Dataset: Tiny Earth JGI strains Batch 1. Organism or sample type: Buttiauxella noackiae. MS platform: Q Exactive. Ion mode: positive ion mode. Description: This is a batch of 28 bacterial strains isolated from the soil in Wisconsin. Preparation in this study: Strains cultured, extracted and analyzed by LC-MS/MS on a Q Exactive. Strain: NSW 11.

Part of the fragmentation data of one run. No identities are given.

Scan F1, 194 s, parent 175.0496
++++ [> 50 %]: 98.9778
+++ [15–50 %]: 116.9886 / 132.9611
++ [4–15 %]: 70.0673 / 86.0988 / 120.0835 / 146.0631 / 149.0266 / 150.9720 / 158.9998 / 160.0790 / 163.0216
+ [≤ 4 %]: 84.0831 / 99.9812 / 101.0109 / 102.9707 / 104.9659 / 112.9937 / 118.0678 / 119.0217 / 134.9994 / 136.0647 / 136.0786 / 144.0839 / 145.0006 / 146.9770 / 161.0329 / 169.1007

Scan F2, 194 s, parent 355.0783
++++ [> 50 %]: 70.0676 / 84.0834 / 91.0601 / 254.1673
+++ [15–50 %]: 72.0832 / 73.0493 / 86.0991 / 103.0783 / 110.0743 / 118.0894 / 129.1056 / 149.0271 / 229.1602 / 244.1352 / 285.0164 / 299.0687 / 355.0782
++ [4–15 %]: 84.0470 / 98.9782 / 98.9871 / 115.0896 / 136.0652 / 136.0791 / 156.0806 / 167.0596 / 244.1715 / 286.0164 / 317.0885

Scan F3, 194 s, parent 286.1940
++++ [> 50 %]: 195.1169 / 254.1661
++ [4–15 %]: 70.0673 / 125.0738 / 136.0786 / 167.1215 / 194.1330 / 196.1204 / 237.1394 / 255.1699
+ [≤ 4 %]: 84.0831 / 86.0988 / 98.0625 / 107.0517 / 110.0739 / 136.0647 / 166.1375 / 212.1436 / 261.1285

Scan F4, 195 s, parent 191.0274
++++ [> 50 %]: 98.9777
+++ [15–50 %]: 70.0672 / 116.9885 / 132.9610 / 146.0630 / 188.0744
++ [4–15 %]: 86.0987 / 120.0834 / 134.9993 / 136.0646 / 136.0785 / 144.0837 / 146.9769 / 149.0264 / 150.9719 / 158.9997 / 160.0789 / 161.0327 / 163.0215 / 169.1006 / 177.0107
+ [≤ 4 %]: 101.0108 / 104.9658 / 118.0677 / 119.0215 / 145.0005 / 173.9645 / 177.0374

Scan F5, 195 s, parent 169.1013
++++ [> 50 %]: 98.9778
+++ [15–50 %]: 116.9886 / 132.9612
++ [4–15 %]: 70.0673 / 120.0835 / 146.0631 / 149.0266 / 150.9720 / 158.9998 / 160.0790 / 163.0216
+ [≤ 4 %]: 84.0831 / 86.0988 / 99.9812 / 101.0109 / 102.9708 / 104.9659 / 112.9937 / 118.0679 / 119.0216 / 134.9994 / 136.0647 / 136.0786 / 144.0839 / 146.9771 / 161.0155 / 161.0328 / 169.1007

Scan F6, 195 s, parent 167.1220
++++ [> 50 %]: 98.9777
+++ [15–50 %]: 116.9885 / 132.9610
++ [4–15 %]: 70.0672 / 120.0834 / 146.0629 / 149.0264 / 150.9718 / 158.9996 / 160.0789 / 163.0214
+ [≤ 4 %]: 86.0987 / 99.9810 / 101.0107 / 102.9706 / 104.9658 / 112.9935 / 114.9502 / 118.0677 / 119.0215 / 134.9992 / 136.0645 / 136.0784 / 144.0837 / 145.0004 / 146.9769 / 161.0153 / 161.0327

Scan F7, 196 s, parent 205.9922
++++ [> 50 %]: 195.1168
+++ [15–50 %]: 70.0673 / 98.9778 / 132.9611 / 146.0631 / 194.1329
++ [4–15 %]: 86.0987 / 116.9886 / 136.0785 / 144.0838 / 150.9720 / 163.0215 / 188.0745 / 191.9756 / 196.1203
+ [≤ 4 %]: 84.0830 / 110.0739 / 118.0678 / 134.9994 / 136.0647 / 145.0005 / 146.9770 / 149.0265 / 158.9998 / 161.0329 / 167.1214 / 173.9646 / 177.0108

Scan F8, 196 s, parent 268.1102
++++ [> 50 %]: 195.1170 / 254.1662
++ [4–15 %]: 70.0673 / 136.0787 / 167.1216 / 194.1331 / 196.1205 / 237.1395 / 255.1701
+ [≤ 4 %]: 84.0831 / 86.0988 / 98.0626 / 107.0518 / 110.0740 / 125.0738 / 129.1052 / 136.0648 / 166.1376 / 212.1437 / 238.1712 / 261.1286

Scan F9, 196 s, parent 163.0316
++++ [> 50 %]: 98.9777
+++ [15–50 %]: 116.9885 / 132.9610
++ [4–15 %]: 70.0672 / 120.0834 / 146.0629 / 149.0264 / 150.9718 / 158.9996 / 160.0788
+ [≤ 4 %]: 56.9667 / 86.0986 / 99.9810 / 101.0107 / 102.9706 / 104.9657 / 112.9935 / 114.9501 / 118.0677 / 119.0215 / 134.9992 / 136.0645 / 136.0783 / 144.0837 / 145.0004 / 146.9768 / 161.0153 / 161.0326

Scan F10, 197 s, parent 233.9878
++++ [> 50 %]: 195.1168
++ [4–15 %]: 70.0672 / 136.0785 / 194.1329 / 196.1203
+ [≤ 4 %]: 84.0830 / 86.0987 / 98.0625 / 98.9778 / 107.0516 / 110.0738 / 116.9886 / 125.0736 / 129.1050 / 132.9611 / 136.0647 / 141.1052 / 146.0631 / 149.0265 / 150.9720 / 167.1214 / 188.0746 / 191.9756 / 212.1435

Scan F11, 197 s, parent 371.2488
++++ [> 50 %]: 70.0676 / 73.0493 / 84.0834 / 91.0601 / 254.1673
+++ [15–50 %]: 72.0832 / 86.0991 / 110.0743 / 118.0894 / 129.1056 / 149.0271 / 229.1603 / 244.1352 / 285.0164 / 299.0685 / 355.0782
++ [4–15 %]: 84.0470 / 98.9871 / 103.0783 / 115.0897 / 147.1164 / 156.0807 / 244.1714 / 255.1712 / 286.0166 / 317.0883 / 356.0792 / 359.0371

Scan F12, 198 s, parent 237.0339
++++ [> 50 %]: 195.1168
++ [4–15 %]: 70.0672 / 136.0785 / 194.1329 / 196.1203
+ [≤ 4 %]: 84.0830 / 86.0987 / 98.0624 / 98.9778 / 107.0516 / 110.0738 / 125.0736 / 129.1050 / 132.9611 / 136.0647 / 141.1052 / 146.0630 / 149.0265 / 150.9720 / 167.1214 / 181.1010 / 188.0746 / 191.9756 / 212.1434

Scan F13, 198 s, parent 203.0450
++++ [> 50 %]: 98.9778 / 195.1169
+++ [15–50 %]: 70.0673 / 116.9886 / 132.9611 / 146.0631 / 194.1329
++ [4–15 %]: 86.0987 / 118.0678 / 136.0647 / 136.0786 / 144.0838 / 150.9720 / 158.9998 / 163.0216 / 177.0108 / 188.0745 / 191.9756 / 196.1203
+ [≤ 4 %]: 84.0831 / 110.0739 / 145.0006 / 146.9770 / 147.0664 / 149.0265 / 161.0329 / 169.1007 / 181.1010

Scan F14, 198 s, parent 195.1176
++++ [> 50 %]: 98.9779 / 195.1171
+++ [15–50 %]: 70.0674 / 116.9888 / 132.9613 / 146.0633 / 188.0748 / 191.9758
++ [4–15 %]: 86.0988 / 118.0680 / 120.0837 / 136.0648 / 136.0787 / 144.0840 / 145.0007 / 146.9772 / 149.0267 / 150.9722 / 160.0792 / 163.0218 / 169.1009 / 177.0110
+ [≤ 4 %]: 119.0218 / 134.9996 / 159.0000 / 161.0331 / 181.0328 / 181.1012

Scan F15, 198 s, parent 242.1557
++++ [> 50 %]: 195.1171
++ [4–15 %]: 70.0673 / 132.9613 / 136.0648 / 136.0787 / 194.1331 / 196.1205 / 237.1395
+ [≤ 4 %]: 84.0831 / 86.0988 / 98.0626 / 98.9779 / 107.0518 / 110.0740 / 120.0836 / 125.0738 / 129.1052 / 141.1053 / 146.0632 / 149.0266 / 150.9722 / 155.0848 / 167.1216 / 188.0748 / 191.9758 / 212.1437 / 235.1237 / 238.1712

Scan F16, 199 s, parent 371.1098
++++ [> 50 %]: 70.0676 / 73.0493 / 84.0834 / 91.0601 / 129.1056
+++ [15–50 %]: 72.0832 / 86.0991 / 110.0743 / 149.0271 / 229.1603 / 244.1351 / 254.1673 / 285.0164 / 299.0682 / 355.0782
++ [4–15 %]: 84.0470 / 103.0783 / 115.0897 / 118.0894 / 147.1165 / 156.0806 / 244.1714 / 249.1042 / 286.0165 / 317.0884 / 341.2263 / 356.0792 / 359.0370

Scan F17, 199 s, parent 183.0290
++++ [> 50 %]: 98.9778
+++ [15–50 %]: 70.0673 / 116.9886 / 132.9611 / 146.0631
++ [4–15 %]: 86.0987 / 120.0835 / 134.9993 / 136.0647 / 136.0785 / 144.0838 / 149.0265 / 150.9720 / 158.9998 / 160.0790 / 163.0215 / 169.1006 / 177.0107
+ [≤ 4 %]: 101.0108 / 102.9707 / 104.9658 / 118.0678 / 119.0216 / 145.0005 / 146.9770 / 161.0328 / 173.9646 / 181.1009

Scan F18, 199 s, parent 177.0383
++++ [> 50 %]: 98.9779
+++ [15–50 %]: 116.9887 / 132.9612
++ [4–15 %]: 70.0673 / 146.0632 / 149.0267 / 150.9721 / 158.9999 / 160.0791 / 163.0217
+ [≤ 4 %]: 86.0988 / 99.9813 / 101.0109 / 102.9708 / 104.9660 / 112.9938 / 118.0679 / 119.0218 / 120.0836 / 134.9995 / 136.0648 / 136.0787 / 144.0840 / 145.0007 / 146.9771 / 161.0329 / 169.1008 / 173.9647

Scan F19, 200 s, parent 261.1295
++++ [> 50 %]: 195.1175 / 254.1669
+++ [15–50 %]: 70.0675 / 136.0790 / 261.1292
++ [4–15 %]: 84.0833 / 86.0990 / 98.0628 / 107.0520 / 110.0742 / 129.1054 / 136.0651 / 167.1219 / 194.1335 / 196.1210 / 237.1400 / 255.1708
+ [≤ 4 %]: 73.0492 / 98.9781 / 120.0839 / 125.0741 / 132.9615 / 149.0269 / 152.0603 / 155.0852 / 181.1015 / 191.9761 / 251.1560

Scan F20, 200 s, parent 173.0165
++++ [> 50 %]: 98.9777
+++ [15–50 %]: 116.9885 / 132.9610 / 146.0630
++ [4–15 %]: 70.0672 / 86.0987 / 134.9993 / 136.0646 / 136.0784 / 144.0837 / 149.0264 / 150.9719 / 158.9997 / 160.0789 / 161.0327 / 163.0214 / 169.1006
+ [≤ 4 %]: 99.9811 / 101.0107 / 102.9706 / 104.9658 / 112.9936 / 118.0677 / 119.0215 / 120.0834 / 145.0005 / 146.9769 / 161.0153

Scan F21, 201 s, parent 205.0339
++++ [> 50 %]: 98.9779 / 146.0632
+++ [15–50 %]: 70.0673 / 116.9887 / 132.9612 / 136.0648 / 136.0787 / 150.9721 / 163.0217 / 188.0747 / 191.9757 / 195.1171
++ [4–15 %]: 84.0831 / 86.0988 / 118.0679 / 119.0218 / 134.9995 / 144.0840 / 145.0007 / 146.9771 / 149.0266 / 153.1056 / 158.9999 / 161.0330 / 177.0109 / 177.0377 / 181.1011 / 194.1330

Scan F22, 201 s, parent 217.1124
++++ [> 50 %]: 70.0674 / 98.9780 / 132.9614 / 146.0634 / 188.0749 / 195.1173
+++ [15–50 %]: 84.0833 / 86.0989 / 116.9889 / 118.0681 / 136.0650 / 136.0788 / 144.0841 / 150.9723 / 191.9759
++ [4–15 %]: 107.0519 / 110.0741 / 129.1054 / 141.1055 / 145.0008 / 146.9773 / 147.0667 / 149.0268 / 153.1057 / 163.0219 / 177.0112 / 181.1013 / 194.1332

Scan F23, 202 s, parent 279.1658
++++ [> 50 %]: 70.0675 / 195.1174 / 254.1669
+++ [15–50 %]: 110.0742 / 136.0651 / 136.0789 / 261.1293
++ [4–15 %]: 73.0492 / 84.0833 / 86.0990 / 91.0600 / 98.0628 / 107.0520 / 120.0838 / 125.0741 / 129.1054 / 149.0269 / 155.0852 / 167.1219 / 194.1334 / 196.1209 / 237.1401 / 251.1559 / 255.1708 / 262.1329
+ [≤ 4 %]: 72.0831 / 156.0804 / 233.1338

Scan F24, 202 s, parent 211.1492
++++ [> 50 %]: 70.0674 / 98.9780 / 146.0633
+++ [15–50 %]: 86.0989 / 116.9888 / 132.9613 / 136.0649 / 136.0788 / 150.9722 / 163.0218 / 188.0748 / 191.9758 / 195.1172
++ [4–15 %]: 84.0832 / 110.0741 / 118.0680 / 119.0218 / 134.9996 / 144.0841 / 145.0008 / 146.9772 / 147.0666 / 149.0267 / 153.1057 / 177.0110 / 177.0378 / 181.1012 / 187.0123

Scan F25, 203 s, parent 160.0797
++++ [> 50 %]: 98.9777
+++ [15–50 %]: 116.9884 / 132.9610
++ [4–15 %]: 70.0672 / 136.0645 / 146.0629 / 149.0263 / 150.9718 / 160.0788
+ [≤ 4 %]: 56.9667 / 86.0987 / 99.9810 / 101.0107 / 102.9706 / 104.9657 / 112.9935 / 118.0677 / 119.0215 / 120.0834 / 131.0043 / 134.9992 / 135.0260 / 136.0784 / 144.0837 / 145.0004 / 146.9769 / 153.1053 / 155.0844

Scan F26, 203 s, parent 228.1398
++++ [> 50 %]: 70.0675 / 98.9781 / 132.9615 / 136.0650 / 195.1174
+++ [15–50 %]: 84.0833 / 86.0990 / 110.0742 / 116.9889 / 136.0789 / 146.0635 / 150.9724 / 188.0750 / 191.9760
++ [4–15 %]: 98.0628 / 107.0520 / 120.0838 / 129.1054 / 141.1055 / 149.0269 / 153.1058 / 155.0851 / 163.0220 / 181.1014 / 194.1333 / 197.1330 / 199.1123 / 211.1126

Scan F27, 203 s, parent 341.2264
++++ [> 50 %]: 70.0676 / 84.0835
+++ [15–50 %]: 72.0833 / 73.0493 / 86.0991 / 91.0601 / 110.0743 / 129.1056 / 136.0652 / 229.1603 / 244.1715 / 285.0166 / 299.0686
++ [4–15 %]: 84.0471 / 97.0313 / 98.9782 / 98.9871 / 103.0783 / 115.0897 / 120.0840 / 130.0897 / 136.0791 / 147.1164 / 149.0271 / 156.0807 / 244.1353 / 249.1042 / 341.2265

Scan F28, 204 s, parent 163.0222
++++ [> 50 %]: 98.9778
+++ [15–50 %]: 116.9885 / 132.9611
++ [4–15 %]: 70.0672 / 136.0646 / 146.0630 / 149.0264 / 150.9720 / 158.9997 / 160.0789 / 161.0327 / 163.0215
+ [≤ 4 %]: 86.0987 / 99.9811 / 101.0108 / 102.9707 / 104.9658 / 112.9936 / 118.0677 / 119.0216 / 120.0834 / 134.9993 / 136.0784 / 144.0838 / 145.0005 / 146.9769 / 153.1054 / 161.0154

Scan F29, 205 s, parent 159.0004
++++ [> 50 %]: 98.9777
+++ [15–50 %]: 116.9885 / 132.9610
++ [4–15 %]: 70.0672 / 136.0646 / 146.0630 / 149.0264 / 150.9719 / 158.9997
+ [≤ 4 %]: 56.9667 / 84.0830 / 86.0987 / 99.9811 / 101.0107 / 102.9706 / 104.9658 / 112.9936 / 118.0677 / 119.0215 / 120.0834 / 131.0043 / 134.9993 / 136.0784 / 144.0837 / 145.0005 / 146.9769 / 153.1053 / 155.0845

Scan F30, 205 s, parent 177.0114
++++ [> 50 %]: 98.9779
+++ [15–50 %]: 70.0674 / 116.9887 / 132.9613 / 146.0632
++ [4–15 %]: 86.0989 / 136.0648 / 136.0787 / 149.0267 / 150.9722 / 159.0000 / 160.0792 / 163.0217 / 169.1008 / 177.0109
+ [≤ 4 %]: 84.0832 / 101.0110 / 102.9709 / 104.9660 / 118.0680 / 119.0217 / 120.0836 / 134.9995 / 144.0840 / 145.0007 / 146.9772 / 153.1056 / 161.0330

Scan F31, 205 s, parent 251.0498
++++ [> 50 %]: 70.0675 / 136.0652 / 136.0790
+++ [15–50 %]: 84.0834 / 86.0990 / 107.0520 / 110.0742 / 195.1176
++ [4–15 %]: 72.0832 / 73.0492 / 84.0470 / 98.0628 / 98.9781 / 120.0839 / 129.1055 / 132.9616 / 137.0823 / 141.1056 / 149.0270 / 150.9725 / 155.0852 / 181.1015 / 191.9762 / 194.1335 / 197.1332 / 211.1129 / 233.1339 / 235.1242

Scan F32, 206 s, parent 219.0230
++++ [> 50 %]: 70.0674 / 98.9780 / 132.9614 / 146.0633 / 188.0748
+++ [15–50 %]: 86.0989 / 116.9888 / 118.0680 / 136.0649 / 136.0788 / 144.0841 / 150.9722 / 191.9758 / 195.1172
++ [4–15 %]: 84.0832 / 107.0518 / 110.0741 / 129.1053 / 141.1054 / 145.0008 / 149.0267 / 153.1057 / 155.0849 / 163.0219 / 177.0111 / 181.1012 / 197.1329 / 211.1124

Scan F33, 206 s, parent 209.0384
++++ [> 50 %]: 70.0674 / 98.9779 / 132.9613 / 146.0632
+++ [15–50 %]: 86.0988 / 116.9887 / 136.0648 / 136.0787 / 144.0840 / 150.9721 / 163.0217 / 188.0747 / 191.9757 / 195.1171
++ [4–15 %]: 84.0832 / 110.0740 / 118.0679 / 119.0218 / 134.9995 / 141.1053 / 145.0007 / 146.9772 / 147.0665 / 149.0266 / 177.0110 / 177.0377 / 181.1011 / 197.1327

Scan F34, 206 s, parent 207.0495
++++ [> 50 %]: 98.9779 / 146.0632
+++ [15–50 %]: 70.0673 / 86.0988 / 116.9887 / 132.9612 / 136.0648 / 136.0786 / 150.9721 / 163.0217 / 188.0747 / 191.9757
++ [4–15 %]: 84.0831 / 110.0740 / 118.0679 / 119.0217 / 134.9995 / 144.0840 / 145.0007 / 146.9771 / 149.0266 / 161.0330 / 177.0109 / 177.0376 / 181.1011 / 187.0121 / 195.1170 / 197.1327

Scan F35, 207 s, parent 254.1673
++++ [> 50 %]: 70.0675 / 136.0652 / 136.0790
+++ [15–50 %]: 84.0834 / 86.0990 / 107.0521 / 110.0742 / 195.1175 / 254.1671
++ [4–15 %]: 72.0832 / 73.0492 / 84.0470 / 98.0628 / 98.9781 / 120.0839 / 129.1055 / 132.9615 / 137.0823 / 141.1056 / 149.0269 / 155.0852 / 181.1015 / 191.9762 / 197.1332 / 211.1127 / 233.1340 / 235.1243 / 251.1560

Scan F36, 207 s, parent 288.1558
++++ [> 50 %]: 70.0675 / 136.0652 / 136.0790
+++ [15–50 %]: 84.0834 / 86.0990 / 107.0521 / 110.0743 / 129.1056 / 195.1176 / 254.1671 / 261.1295
++ [4–15 %]: 72.0832 / 73.0492 / 84.0470 / 98.0629 / 120.0840 / 137.0824 / 149.0270 / 154.0775 / 155.0853 / 156.0806 / 181.1016 / 197.1333 / 233.1340 / 244.1713 / 251.1561 / 256.1830 / 262.1332

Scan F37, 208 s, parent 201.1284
++++ [> 50 %]: 98.9779
+++ [15–50 %]: 70.0674 / 116.9888 / 132.9613 / 136.0649 / 136.0787 / 146.0633 / 150.9722 / 188.0748 / 191.9758
++ [4–15 %]: 84.0832 / 86.0989 / 110.0740 / 118.0680 / 119.0218 / 134.9995 / 141.1054 / 144.0840 / 145.0007 / 146.9772 / 149.0267 / 159.0000 / 161.0331 / 163.0218 / 169.1009 / 177.0110 / 195.1171 / 197.1328

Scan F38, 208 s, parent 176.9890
++++ [> 50 %]: 98.9778
+++ [15–50 %]: 70.0673 / 116.9886 / 132.9611 / 146.0631 / 160.0790
++ [4–15 %]: 86.0988 / 134.9994 / 136.0647 / 136.0785 / 144.0839 / 149.0265 / 150.9720 / 158.9998 / 163.0215 / 169.1007
+ [≤ 4 %]: 101.0108 / 102.9707 / 104.9659 / 118.0678 / 119.0216 / 120.0835 / 132.0837 / 145.0005 / 146.9770 / 161.0328 / 161.0823 / 173.9646

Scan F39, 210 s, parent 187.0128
++++ [> 50 %]: 98.9779
+++ [15–50 %]: 70.0674 / 116.9887 / 132.9613 / 146.0633 / 160.0792
++ [4–15 %]: 86.0989 / 136.0648 / 136.0787 / 144.0840 / 150.9722 / 159.0000 / 163.0217 / 169.1009 / 177.0109
+ [≤ 4 %]: 84.0832 / 101.0110 / 104.9660 / 112.9938 / 118.0680 / 119.0218 / 132.0838 / 134.9995 / 145.0007 / 146.9772 / 149.0267 / 161.0330 / 161.0825

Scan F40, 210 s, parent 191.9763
++++ [> 50 %]: 98.9778 / 160.0791
+++ [15–50 %]: 70.0673 / 116.9886 / 132.9612 / 136.0648 / 146.0631 / 188.0746
++ [4–15 %]: 86.0988 / 118.0679 / 119.0217 / 132.0837 / 136.0786 / 144.0839 / 145.0006 / 146.9770 / 149.0266 / 150.9720 / 158.9998 / 161.0329 / 161.0824 / 163.0216 / 169.1007 / 177.0108 / 191.9756
+ [≤ 4 %]: 84.0831 / 101.0109 / 134.9994

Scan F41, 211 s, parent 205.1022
++++ [> 50 %]: 70.0673 / 98.9779 / 146.0632
+++ [15–50 %]: 86.0988 / 116.9887 / 132.9613 / 136.0648 / 136.0787 / 150.9722 / 163.0217 / 188.0747 / 191.9757
++ [4–15 %]: 84.0832 / 110.0740 / 118.0680 / 119.0218 / 134.9995 / 141.1054 / 144.0840 / 145.0007 / 146.9772 / 149.0266 / 169.1009 / 177.0110 / 177.0377 / 187.0122 / 195.1171 / 197.1327

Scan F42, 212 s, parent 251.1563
++++ [> 50 %]: 70.0675 / 136.0651 / 136.0789
+++ [15–50 %]: 84.0833 / 86.0990 / 107.0520 / 110.0742 / 251.1558
++ [4–15 %]: 72.0831 / 73.0491 / 84.0469 / 98.0628 / 98.9781 / 120.0838 / 129.1054 / 132.9615 / 137.0822 / 141.1055 / 149.0269 / 155.0851 / 181.1014 / 191.9761 / 195.1174 / 197.1331 / 211.1127 / 233.1339 / 235.1241 / 244.1711

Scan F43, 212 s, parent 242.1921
++++ [> 50 %]: 70.0674 / 136.0650 / 136.0789
+++ [15–50 %]: 84.0833 / 86.0990 / 107.0520 / 110.0742 / 132.9615 / 146.0634 / 188.0750 / 191.9760
++ [4–15 %]: 72.0831 / 84.0469 / 98.0627 / 98.9781 / 120.0838 / 129.1054 / 141.1055 / 144.0841 / 149.0269 / 150.9724 / 155.0851 / 181.1014 / 195.1173 / 197.1330 / 211.1126 / 211.1490 / 233.1337

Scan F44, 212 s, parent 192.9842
++++ [> 50 %]: 98.9778
+++ [15–50 %]: 70.0673 / 116.9886 / 132.9612 / 136.0647 / 146.0631 / 160.0791 / 188.0746
++ [4–15 %]: 84.0831 / 86.0988 / 118.0679 / 119.0217 / 132.0837 / 134.9994 / 136.0786 / 144.0839 / 145.0006 / 146.9770 / 149.0266 / 150.9720 / 158.9998 / 161.0329 / 161.0824 / 163.0216 / 169.1007 / 177.0108
+ [≤ 4 %]: 101.0109 / 141.1053

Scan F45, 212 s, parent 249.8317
++++ [> 50 %]: 70.0674 / 136.0650 / 136.0788
+++ [15–50 %]: 84.0833 / 86.0990 / 107.0520 / 110.0741
++ [4–15 %]: 72.0831 / 73.0491 / 84.0469 / 98.0627 / 98.9780 / 103.0781 / 120.0838 / 129.1054 / 132.9614 / 137.0822 / 141.1055 / 149.0268 / 155.0851 / 181.1014 / 191.9760 / 195.1173 / 197.1330 / 211.1126 / 233.1339 / 235.1241 / 244.1711

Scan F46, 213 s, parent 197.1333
++++ [> 50 %]: 98.9779
+++ [15–50 %]: 70.0673 / 116.9886 / 132.9612 / 136.0648 / 136.0786 / 146.0631 / 150.9720 / 188.0746 / 191.9756
++ [4–15 %]: 84.0831 / 86.0988 / 110.0739 / 118.0679 / 119.0217 / 134.9995 / 141.1053 / 144.0839 / 145.0006 / 146.9771 / 149.0266 / 158.9998 / 161.0329 / 163.0216 / 169.1008 / 177.0108 / 195.1169 / 197.1326

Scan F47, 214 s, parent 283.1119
++++ [> 50 %]: 70.0675 / 136.0651 / 136.0789 / 261.1293
+++ [15–50 %]: 84.0833 / 86.0990 / 107.0520 / 110.0742 / 251.1558
++ [4–15 %]: 72.0831 / 73.0492 / 84.0469 / 91.0600 / 98.0628 / 98.9781 / 120.0838 / 129.1055 / 137.0823 / 149.0269 / 154.0773 / 155.0852 / 156.0805 / 195.1174 / 233.1339 / 244.1711 / 254.1669 / 262.1330 / 268.1101

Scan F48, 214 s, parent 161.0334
++++ [> 50 %]: 98.9777
+++ [15–50 %]: 116.9885 / 132.9610
++ [4–15 %]: 70.0672 / 86.0987 / 136.0646 / 146.0629 / 149.0264 / 150.9719 / 158.9996
+ [≤ 4 %]: 56.9667 / 84.0830 / 99.9810 / 101.0107 / 102.9706 / 104.9657 / 110.0737 / 112.9936 / 118.0677 / 119.0215 / 132.0835 / 134.9992 / 136.0784 / 144.0837 / 145.0004 / 146.9769 / 155.0845 / 161.0326

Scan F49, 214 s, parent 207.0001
++++ [> 50 %]: 70.0674 / 98.9779 / 146.0633
+++ [15–50 %]: 86.0989 / 116.9888 / 132.9613 / 136.0649 / 136.0787 / 150.9722 / 163.0217 / 188.0747 / 191.9757
++ [4–15 %]: 84.0832 / 107.0518 / 110.0740 / 118.0680 / 119.0218 / 129.1052 / 134.9996 / 141.1054 / 144.0840 / 145.0007 / 146.9772 / 149.0267 / 155.0849 / 161.0330 / 177.0110 / 195.1171

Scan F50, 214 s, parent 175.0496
++++ [> 50 %]: 98.9778
+++ [15–50 %]: 70.0673 / 116.9886 / 132.9611 / 146.0631 / 160.0790
++ [4–15 %]: 86.0987 / 136.0647 / 136.0785 / 144.0838 / 149.0265 / 150.9720 / 158.9998 / 163.0215 / 169.1006
+ [≤ 4 %]: 99.9812 / 101.0108 / 102.9707 / 104.9659 / 112.9936 / 118.0678 / 119.0216 / 132.0836 / 134.9994 / 145.0005 / 146.9770 / 161.0328 / 161.0822

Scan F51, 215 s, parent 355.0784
++++ [> 50 %]: 70.0676 / 84.0834
+++ [15–50 %]: 73.0493 / 86.0991 / 91.0601 / 110.0743 / 129.1056 / 229.1603 / 244.1715 / 285.0165 / 341.2264 / 355.0784
++ [4–15 %]: 72.0833 / 84.0470 / 98.9782 / 103.0783 / 104.9952 / 120.0840 / 136.0652 / 136.0791 / 147.1165 / 149.0271 / 156.0806 / 244.1352 / 261.1297 / 269.0048 / 299.0683 / 317.0885
